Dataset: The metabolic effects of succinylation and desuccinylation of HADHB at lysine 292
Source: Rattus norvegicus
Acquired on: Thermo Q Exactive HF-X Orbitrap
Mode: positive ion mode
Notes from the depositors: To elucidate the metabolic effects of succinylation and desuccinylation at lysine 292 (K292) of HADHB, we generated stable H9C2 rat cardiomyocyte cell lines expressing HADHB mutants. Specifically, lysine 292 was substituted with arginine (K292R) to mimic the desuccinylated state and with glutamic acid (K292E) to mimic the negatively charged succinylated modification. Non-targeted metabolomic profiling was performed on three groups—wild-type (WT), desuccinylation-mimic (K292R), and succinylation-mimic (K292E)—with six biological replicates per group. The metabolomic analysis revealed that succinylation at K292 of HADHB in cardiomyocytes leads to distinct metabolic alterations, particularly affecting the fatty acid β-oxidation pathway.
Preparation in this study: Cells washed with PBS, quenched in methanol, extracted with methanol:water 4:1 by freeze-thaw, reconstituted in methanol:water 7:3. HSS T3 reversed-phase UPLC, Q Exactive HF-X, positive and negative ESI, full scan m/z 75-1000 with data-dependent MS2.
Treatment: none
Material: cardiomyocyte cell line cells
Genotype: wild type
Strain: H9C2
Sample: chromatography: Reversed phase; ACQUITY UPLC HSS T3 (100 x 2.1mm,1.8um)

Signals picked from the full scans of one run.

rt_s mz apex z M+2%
58 154.0587 9.0e7 - -
58 136.0484 4.3e7 - -
58 206.0548 4.1e7 - -
58 277.0624 3.8e7 1 9
58 110.0205 3.7e7 - -
58 138.0523 3.5e7 - -
58 164.0294 3.3e7 - -
58 148.0038 3.3e7 - -
58 160.0343 2.9e7 - -
58 89.1080 2.6e7 - -
58 169.0585 2.6e7 - -
58 406.1319 2.5e7 1 -
58 168.1467 2.2e7 - -
58 197.0005 2.2e7 - -
58 263.1463 1.8e7 - -
58 154.9904 1.7e7 - -
58 308.2178 1.6e7 - -
58 299.0435 1.6e7 - -
58 302.1150 1.5e7 - -
58 156.0767 1.5e7 - -
58 176.0402 1.5e7 - -
58 111.0208 1.5e7 - -
58 685.2862 1.2e7 1 -
58 284.0725 1.2e7 - -
58 102.0344 1.1e7 - -
59 132.0772 8.6e8 1 4
59 146.1655 7.8e8 1 -
59 239.1054 7.3e8 1 4
59 129.1387 2.6e8 1 -
59 112.1126 1.8e8 1 -
59 229.0992 1.7e8 3 -
59 114.0665 1.6e8 1 -
59 203.0523 1.4e8 1 2
59 120.0658 1.1e8 - -
59 205.4384 1.0e8 3 -
59 90.0554 8.0e7 - -
59 84.0812 7.0e7 1 -
59 200.7654 6.1e7 3 -
59 147.0765 3.4e7 - -
59 307.6521 3.2e7 - -
59 98.5125 2.3e7 - -
59 240.4485 2.0e7 3 -
59 300.6460 1.9e7 - -
59 102.1156 1.7e7 - -
59 104.0710 1.6e7 - -
59 215.2228 1.6e7 1 -
59 89.5074 1.4e7 - -
59 126.0218 1.3e7 - -
59 403.0298 1.1e7 - -
59 116.0711 4.4e8 1 -
59 265.1118 7.7e7 1 4
59 148.0607 7.5e7 - -
59 184.0729 3.2e7 1 -
59 122.0714 2.8e7 - -
59 84.0448 1.4e7 - -
59 144.0480 1.4e7 - -
60 83.0610 3.5e7 1 -
60 140.0109 1.7e7 - -
61 98.9845 1.6e8 - -
63 88.0763 2.1e7 1 -
64 204.1234 2.0e7 1 -
65 145.0498 1.4e7 - -
65 130.0866 1.4e7 - -
65 118.0866 4.0e8 1 -
65 163.1332 2.3e7 1 -
65 163.0393 2.1e7 1 -
66 103.0393 4.9e7 1 2
66 162.0760 3.5e7 1 -
66 217.0684 2.0e7 - -
66 89.0240 1.3e7 - -
67 262.9063 1.9e7 - -
67 175.0589 1.3e7 - -
67 172.0400 1.2e7 - -
67 120.9663 1.2e7 - -
68 146.1654 2.3e8 1 -
68 265.1119 6.1e7 - -
68 205.4382 4.7e7 3 -
68 129.1388 4.7e7 - -
68 112.1126 3.4e7 - -
68 122.0715 2.1e7 - -
68 84.0812 2.0e7 - -
68 200.7656 1.8e7 - -
68 307.6523 1.4e7 - -
68 150.0585 7.3e8 1 4
68 153.0771 6.8e8 1 5
68 133.0316 1.4e8 - -
68 136.0511 1.1e8 1 -
68 148.0423 6.0e7 - -
68 171.1497 4.7e7 - -
68 107.0721 3.7e7 - -
68 104.0534 3.1e7 - -
68 152.0317 2.0e7 - -
68 219.0414 1.2e7 - -
68 163.1229 1.1e7 - -
69 182.0813 2.0e9 1 1
69 136.0757 4.5e8 1 -
69 165.0548 3.6e8 1 -
69 136.0621 3.6e8 1 -
69 123.0444 1.9e8 1 100
69 308.0904 1.7e8 1 -
69 119.0492 9.0e7 1 -
69 130.0501 8.0e7 - -
69 147.0441 7.9e7 - -
69 91.0545 6.9e7 - -
69 204.0626 6.4e7 1 -
69 348.0690 6.2e7 - -
69 95.0495 5.9e7 - -
69 664.1149 4.4e7 1 -
69 307.0825 4.0e7 2 -
69 330.0738 4.0e7 1 -
69 124.0395 3.6e7 - -
69 198.0870 2.8e7 - -
69 203.2233 2.7e7 - -
69 613.1595 2.2e7 - -
69 168.0654 1.6e7 - -
69 121.0651 1.6e7 - -
69 137.0592 1.6e7 - -
70 132.1017 6.9e9 1 -
70 86.0970 2.1e9 1 -
70 153.0345 4.7e8 1 -
70 170.0613 3.1e8 1 -
70 97.0453 1.9e7 - -
70 115.0756 1.2e7 - -
72 139.1458 1.6e9 1 -
72 93.1408 4.2e8 1 -
72 138.1396 2.6e7 - -
72 161.1277 1.3e7 - -
73 132.0927 4.6e7 - -
73 154.0837 4.1e7 - -
73 134.1058 2.8e7 - -
73 176.0659 1.7e7 - -
74 133.0991 2.6e7 - -
74 156.1385 2.1e7 - -
75 294.1553 3.8e7 - -
75 316.1367 1.1e7 - -
76 218.1385 2.9e7 - -
76 276.1445 2.2e7 - -
76 152.0565 1.8e7 - -
76 428.0364 1.6e7 1 -
76 80.0500 1.2e7 - -
77 155.9740 1.2e7 - -
77 307.0825 5.8e7 2 -
79 182.0812 3.5e8 1 1
79 136.0756 7.2e7 - -
79 165.0548 5.8e7 - -
79 123.0446 3.2e7 - -
79 119.0491 1.5e7 - -
79 147.0441 1.2e7 - -
80 284.0982 1.9e7 - -
81 123.0553 4.5e8 1 -
82 226.1231 1.5e7 - -
83 176.0376 3.7e7 1 6
83 221.0923 3.2e7 1 -
83 102.0555 2.9e7 - -
83 203.0816 1.3e7 - -
83 98.9845 9.3e7 - -
84 140.0109 1.4e7 - -
86 197.0005 3.6e7 1 -
86 173.0786 1.8e7 1 -
88 162.0583 3.1e7 1 5
89 205.0644 1.8e7 1 6
89 367.1498 4.2e7 1 4
90 185.1148 3.6e7 1 -
90 161.0187 1.2e7 1 -
91 268.1047 6.3e8 1 1
92 136.0620 1.1e8 1 -
92 84.0812 1.5e7 - -
94 83.0610 7.5e7 - -
101 166.0793 5.3e7 - -
101 166.0644 1.3e7 - -
103 95.0496 6.2e7 1 -
103 91.0547 3.4e7 1 -
103 210.0506 3.0e7 1 -
104 166.0862 4.9e9 1 1
104 120.0807 2.4e9 1 -
104 103.0545 3.0e8 1 -
104 118.0652 4.9e7 1 17
104 107.0494 4.8e7 1 -
104 149.0600 4.0e7 1 -
104 203.2232 2.0e7 1 -
104 93.0704 1.4e7 - -
104 188.0684 5.1e7 1 -
104 131.0493 4.9e7 1 -
104 144.0805 1.7e7 - -
108 149.0231 3.0e7 - -
110 83.0610 7.9e7 - -
110 328.1382 1.9e7 1 -
110 84.0812 1.3e7 - -
111 122.0967 1.6e7 - -
114 84.0812 1.4e7 - -
114 267.1090 1.2e7 - -
116 102.1155 5.0e7 - -
116 100.0760 1.4e7 - -
119 243.1034 1.1e7 - -
120 85.0892 2.0e7 - -
121 220.1181 3.8e8 1 1
121 242.1002 1.1e8 - -
121 83.0610 8.6e7 - -
121 217.1046 5.4e7 1 2
121 202.1073 1.6e7 1 -
121 195.1232 1.6e7 1 -
122 232.1542 1.9e7 1 -
123 93.6023 2.1e7 - -
125 85.0892 2.1e7 - -
125 279.1590 1.8e7 - -
127 83.0610 9.1e7 - -
130 187.1443 7.1e7 1 -
132 232.1104 2.2e7 1 -
133 210.1289 9.2e8 1 1
133 192.0954 4.8e8 - -
133 193.1014 2.5e8 1 1
133 191.0890 1.1e8 - -
133 150.0852 3.4e7 - -
133 122.0902 2.0e7 - -
133 148.1056 1.9e7 - -
133 151.0913 1.4e7 - -
133 164.1233 1.3e7 1 -
133 163.1166 1.3e7 - -
133 209.1225 7.1e7 - -
133 414.2192 1.5e7 1 -
134 205.0975 1.6e9 1 1
134 188.0709 1.4e9 1 1
134 159.0921 4.8e7 1 -
134 227.0785 3.9e7 1 -
135 146.0603 9.7e7 1 -
135 118.0652 7.1e7 1 -
135 144.0806 6.3e7 1 -
135 132.0812 3.3e7 1 10
135 170.0600 2.6e7 1 -
135 409.1857 1.7e7 1 -
135 143.0732 1.5e7 - -
135 130.0650 1.3e7 - -
135 117.0572 1.2e7 - -
139 146.1172 3.6e7 1 -
139 154.0423 2.8e8 1 33
140 200.0468 9.3e8 1 31
140 176.0740 7.1e7 1 4
140 273.1686 3.7e7 2 -
140 261.1304 2.1e7 1 -
140 239.1493 1.5e7 1 -
140 261.1440 1.3e7 1 -
140 119.0734 1.2e7 - -
143 89.0714 1.2e7 - -
144 219.0804 1.9e7 1 -
145 221.5766 2.4e7 2 -
145 442.1463 2.3e7 1 4
146 83.0610 1.0e8 - -
146 295.0943 2.4e7 1 -
150 365.2115 1.6e7 2 -
151 127.0394 2.2e7 - -
153 175.0340 1.9e7 1 -
157 180.1021 1.9e7 1 -
157 305.1563 1.5e7 2 -
159 298.0965 7.7e8 1 4
159 136.0619 8.9e7 1 -
160 573.2783 2.4e7 2 -
160 114.0916 5.6e7 1 -
161 297.0841 1.3e7 - -
163 154.9905 1.2e7 - -
166 130.1592 1.1e8 1 -
168 710.5042 2.2e7 - -
168 828.0839 1.9e7 - -
169 621.3230 1.6e8 - -
169 621.1906 1.2e8 2 -
169 621.5723 1.1e8 - -
169 709.9359 9.2e7 1 -
169 710.0779 9.0e7 - -
169 621.8215 4.1e7 - -
169 709.6522 2.7e7 - -
169 552.5084 2.5e7 - -
169 552.3971 2.0e7 3 -
169 552.2859 1.6e7 3 -
169 344.2280 1.3e7 1 -
169 709.7939 6.7e7 - -
169 621.0666 4.6e7 1 -
170 621.4476 1.5e8 - -
170 710.3622 4.0e7 - -
170 621.9460 2.1e7 - -
170 827.9182 1.6e7 2 -
171 710.2199 7.0e7 - -
171 828.5944 1.2e7 - -
172 198.0973 5.0e8 1 -
172 195.0880 1.2e8 1 12
174 354.1454 3.2e7 1 -
175 180.0657 1.2e7 1 -
178 618.2009 1.4e7 - -
180 388.2535 1.7e7 1 -
181 618.0772 1.9e7 - -
181 617.9459 1.7e7 - -
181 617.8223 1.2e7 2 -
184 638.7996 1.3e7 2 -
185 110.0205 3.6e7 - -
185 172.1332 1.2e7 1 -
186 154.1223 1.6e7 1 -
190 432.2786 1.3e7 1 -
192 180.1020 1.0e8 1 -
195 241.1103 4.3e7 2 -
195 481.2110 1.9e7 1 7
196 194.0813 2.1e7 - -
197 233.0948 2.8e7 1 5
199 528.7985 2.0e7 2 -
200 557.8171 1.2e7 - -
200 446.2563 1.2e7 - -
200 446.6562 1.1e7 - -
202 446.4539 1.4e7 - -
205 381.1011 2.2e7 2 -
205 276.1270 1.1e8 1 4
206 241.1089 2.9e7 2 -
207 481.2113 2.9e7 1 7
212 114.0377 1.9e7 1 -
212 375.0973 4.3e7 1 6
212 705.2295 1.3e7 - -
213 353.1178 1.4e9 1 5
213 160.0430 7.2e7 1 5
213 335.1065 3.4e7 1 6
213 88.2772 1.4e7 - -
213 174.0586 1.3e7 1 -
216 309.1808 1.3e7 1 -
217 272.1318 1.4e7 1 -
220 122.0605 2.0e7 1 -
220 654.8965 1.4e7 2 -
223 252.1008 1.3e7 2 -
224 503.1960 1.6e7 1 9
227 204.1048 2.7e7 1 4
234 83.0610 1.3e8 - -
236 355.0633 1.8e8 1 4
237 309.1259 7.4e8 1 4
237 331.1090 2.2e7 1 3
240 165.1025 1.6e7 1 19
246 281.0057 4.5e8 1 9
246 218.2110 1.6e7 1 -
248 243.0878 8.4e7 1 -
248 190.0709 1.6e7 1 6
249 333.1477 1.3e7 1 -
249 548.5436 1.1e7 - -
252 456.1274 5.3e7 1 11
253 163.1332 5.3e7 1 2
256 290.1428 2.8e7 1 -
257 83.0610 1.4e8 - -
257 238.0905 2.9e7 1 4
264 218.1210 1.2e7 1 -
266 331.2060 1.2e8 1 4
274 152.0162 1.8e8 1 4
274 193.0435 1.5e7 1 -
274 173.1329 1.2e7 1 -
279 83.0610 1.4e8 - -
281 304.1572 6.8e7 1 4
282 160.0430 7.1e7 1 5
282 176.0701 4.7e7 1 -
283 335.1064 7.8e7 1 4
286 197.0806 4.2e7 1 -
289 472.1566 1.4e7 1 -
291 367.1307 4.6e7 1 5
295 232.1370 1.4e7 1 -
295 216.1957 2.0e7 1 -
295 188.1640 1.2e7 1 -
298 246.2429 2.6e7 1 -
298 102.0344 3.3e7 - -
301 83.0610 1.5e8 - -
309 144.1381 1.2e7 - -
310 83.0610 1.6e8 - -
311 244.1901 1.5e8 1 2
311 226.1804 1.5e8 1 -
311 266.1725 2.4e7 1 -
311 198.1857 2.1e7 1 -
315 179.0635 1.4e7 1 -
315 195.1378 1.3e7 1 -
320 528.2375 1.2e7 1 -
323 246.1516 9.9e7 1 4
324 213.1431 2.4e7 2 -
325 251.1282 1.5e7 1 -
329 377.2973 2.5e7 1 9
334 310.2168 1.7e7 1 -
336 87.0446 2.1e7 - -
337 274.2745 9.3e8 1 2
337 228.1493 3.5e7 1 -
337 205.1432 1.8e7 1 -
337 87.0446 2.5e7 - -
338 111.0207 6.7e7 - -
339 318.2994 5.7e8 1 2
341 362.3262 1.7e8 1 3
341 230.2482 5.4e7 1 -
343 112.0183 2.8e7 - -
343 406.3513 4.3e7 1 5
343 343.2943 3.1e7 1 -
343 192.1381 2.9e7 1 -
343 240.2324 1.6e7 1 -
343 166.1228 1.5e7 1 -
344 290.2689 2.0e7 1 -
347 228.1954 2.3e8 1 1
347 250.1781 1.6e7 1 -
347 211.1694 1.3e7 1 -
347 229.1794 1.1e7 1 -
347 131.5338 2.0e7 - -
347 181.1221 1.1e7 1 -
350 260.1679 3.4e7 1 5
351 216.1955 2.3e7 1 -
353 158.1537 5.4e7 1 -
353 250.0382 1.2e7 1 -
354 223.0639 3.8e8 - -
